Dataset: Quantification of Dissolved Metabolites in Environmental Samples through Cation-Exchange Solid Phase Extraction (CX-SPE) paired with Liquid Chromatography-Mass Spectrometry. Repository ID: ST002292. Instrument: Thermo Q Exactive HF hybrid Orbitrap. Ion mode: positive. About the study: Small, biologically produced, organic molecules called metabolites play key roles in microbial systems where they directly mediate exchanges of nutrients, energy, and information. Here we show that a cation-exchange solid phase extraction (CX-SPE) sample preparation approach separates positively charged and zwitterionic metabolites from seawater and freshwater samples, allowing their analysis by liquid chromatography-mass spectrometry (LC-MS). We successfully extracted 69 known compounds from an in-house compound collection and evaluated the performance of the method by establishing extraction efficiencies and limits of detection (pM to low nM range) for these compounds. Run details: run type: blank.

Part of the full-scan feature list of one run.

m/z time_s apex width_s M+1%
375.903 842 2.9e4 67 -
116.028 842 1.5e4 15 -
440.875 843 2.0e4 78 -
444.847 843 1.6e4 49 -
351.938 848 8.3e4 75 14
378.901 848 6.8e4 65 -
536.864 848 2.5e4 66 -
97.065 848 1.5e4 28 -
438.842 851 6.7e4 76 -
412.888 852 1.5e4 40 -
432.238 854 1.7e4 12 -
115.123 857 3.2e4 104 -
157.134 857 1.6e4 138 -
390.877 857 1.6e4 58 -
84.081 857 1.5e4 10 -
223.014 857 1.5e4 16 -
690.797 858 1.9e4 49 -
213.094 858 1.8e4 11 -
96.081 858 1.7e4 84 -
147.984 858 1.6e4 58 -
352.937 860 1.5e4 11 -
554.816 861 2.0e4 60 -
350.901 861 1.6e4 16 -
317.935 861 1.4e4 32 -
208.935 862 1.7e4 18 -
108.045 862 1.5e4 13 -
108.081 862 1.5e4 20 -
207.018 863 4.5e4 62 -
538.840 863 2.4e4 45 -
400.857 863 1.7e4 69 -
334.961 864 1.9e4 59 -
156.949 865 2.3e4 18 -
115.964 869 1.7e4 83 -
134.967 869 1.5e4 13 -
304.176 870 1.6e4 8 -
139.988 873 4.2e4 94 -
144.077 873 1.7e4 125 -
480.815 873 1.6e4 10 -
270.885 874 2.6e4 40 -
141.983 874 1.8e4 96 -
165.071 874 1.6e4 15 -
214.984 875 1.8e4 40 -
101.035 876 1.5e4 56 -
120.066 877 2.1e4 108 -
473.975 877 1.7e4 29 -
204.913 878 7.3e4 48 -
449.905 878 5.2e4 58 -
354.026 878 3.9e4 33 -
121.076 878 1.6e4 31 -
257.983 878 1.6e4 29 -
722.509 878 1.4e4 68 -
476.842 879 6.5e4 67 -
454.860 879 6.0e4 62 -
193.002 879 4.0e4 63 -
144.113 879 2.0e4 81 -
194.997 879 1.7e4 61 -
127.062 879 1.5e4 29 -
442.274 879 1.5e4 77 -
200.951 879 1.4e4 45 -
436.850 880 2.5e4 42 -
180.894 881 3.3e4 39 -
178.986 881 3.2e4 63 -
119.090 881 2.6e4 417 -
222.911 881 1.8e4 14 -
193.134 881 1.6e4 95 -
154.098 881 1.5e4 37 -
190.108 882 1.4e4 53 -
176.139 883 1.7e4 16 -
296.045 884 5.3e4 42 -
377.917 884 3.8e4 41 -
244.024 884 2.2e4 37 -
142.006 884 2.1e4 39 -
270.984 884 1.8e4 29 -
149.060 884 1.8e4 209 -
313.996 884 1.8e4 87 -
480.801 885 1.6e4 20 -
109.102 885 1.6e4 118 -
180.109 885 1.5e4 95 -
358.872 886 8.5e4 53 -
348.962 886 4.3e4 36 -
433.874 886 2.2e4 19 -
354.951 886 2.0e4 38 -
103.051 886 1.6e4 143 -
164.971 886 1.5e4 40 -
220.916 887 2.4e4 31 -
213.094 887 2.1e4 29 -
460.812 887 2.1e4 27 -
404.819 887 1.8e4 17 -
195.088 887 1.4e4 7 -
478.822 888 5.2e4 31 -
596.789 888 3.3e4 58 -
598.767 888 2.2e4 32 -
275.940 888 2.1e4 31 -
588.856 888 1.5e4 15 -
306.852 889 2.8e4 30 -
398.865 889 2.1e4 53 -
431.894 889 2.1e4 57 -
158.913 892 1.9e4 25 -
227.139 893 1.6e4 35 -
456.840 893 5.7e4 29 -
382.837 893 3.3e4 27 -
280.895 893 3.2e4 32 -
137.983 893 2.7e4 27 -
224.979 893 2.5e4 36 -
252.138 893 2.5e4 28 -
223.977 893 2.1e4 27 -
500.804 893 2.1e4 27 -
359.906 893 2.1e4 35 -
458.819 893 1.9e4 26 -
223.945 893 1.9e4 55 -
438.829 893 1.7e4 22 -
202.918 893 1.7e4 23 -
278.862 893 1.4e4 18 -
451.885 894 6.0e4 26 -
284.870 894 5.7e4 30 -
353.917 894 5.5e4 46 -
215.081 894 5.4e4 8 -
183.965 894 3.6e4 34 -
372.962 894 3.3e4 33 -
446.929 894 2.8e4 26 -
593.812 894 2.2e4 25 -
453.864 894 1.9e4 9 -
257.933 894 1.9e4 7 -
299.940 894 1.8e4 39 -
312.041 894 1.6e4 25 -
105.074 894 1.6e4 69 -
502.784 895 2.0e4 23 -
444.950 896 2.9e4 41 -
551.840 896 2.2e4 95 -
202.997 897 2.6e4 33 -
556.796 900 3.4e4 63 -
168.069 900 1.8e4 38 -
209.013 900 1.8e4 58 -
127.062 900 1.5e4 30 -
181.170 900 1.5e4 11 -
209.154 900 1.5e4 93 -
257.983 902 1.7e4 15 -
79.042 905 1.6e4 27 -
471.884 907 1.7e4 15 -
165.071 907 1.6e4 20 -
134.071 907 1.5e4 27 -
97.065 908 1.5e4 14 -
466.990 909 1.4e4 19 -
319.968 909 1.4e4 20 -
143.118 913 1.6e4 32 -
193.095 914 2.1e4 69 -
100.040 914 1.9e4 299 -
376.900 914 1.7e4 18 -
241.155 914 1.5e4 32 -
258.967 914 1.5e4 15 -
492.324 914 1.5e4 8 -
99.092 915 1.6e4 17 -
360.867 916 1.5e4 39 -
109.102 918 1.6e4 7 -
115.095 918 1.5e4 9 -
412.390 919 1.9e4 78 -
336.326 920 1.7e4 74 -
536.166 921 1.5e4 15 -
252.138 922 1.5e4 14 -
250.993 923 4.5e4 5 -
572.828 923 2.7e4 100 -
107.050 923 1.6e4 58 -
690.796 923 1.5e4 30 -
397.398 923 1.4e4 49 -
378.875 923 3.0e4 91 -
313.143 924 2.4e4 244 -
116.028 925 1.5e4 30 -
285.229 927 1.4e4 13 -
398.865 931 1.4e4 16 -
198.017 932 2.6e4 89 -
227.128 933 1.5e4 22 -
536.864 936 1.5e4 20 -
438.841 937 3.7e4 96 -
431.893 937 1.5e4 16 -
496.871 940 1.6e4 34 -
357.927 943 1.7e4 29 -
136.076 944 1.4e4 54 -
281.983 945 1.7e4 52 -
95.044 945 1.6e4 19 -
112.062 947 8.3e4 17 -
85.051 947 2.2e4 18 -
120.081 947 1.8e4 14 -
106.066 947 1.7e4 11 -
170.096 947 1.5e4 19 -
212.074 948 6.0e4 17 -
96.056 948 5.7e4 17 -
120.056 948 3.4e4 19 -
70.041 948 2.4e4 14 -
97.051 948 2.1e4 19 -
144.081 948 1.9e4 22 -
108.045 948 1.8e4 26 -
84.081 948 1.7e4 28 -
258.967 948 1.7e4 8 -
134.096 948 1.5e4 6 -
108.081 948 1.5e4 14 -
127.062 948 1.5e4 13 -
257.982 949 1.7e4 33 -
121.027 949 1.4e4 10 -
86.097 950 1.6e4 11 -
376.900 950 1.5e4 35 -
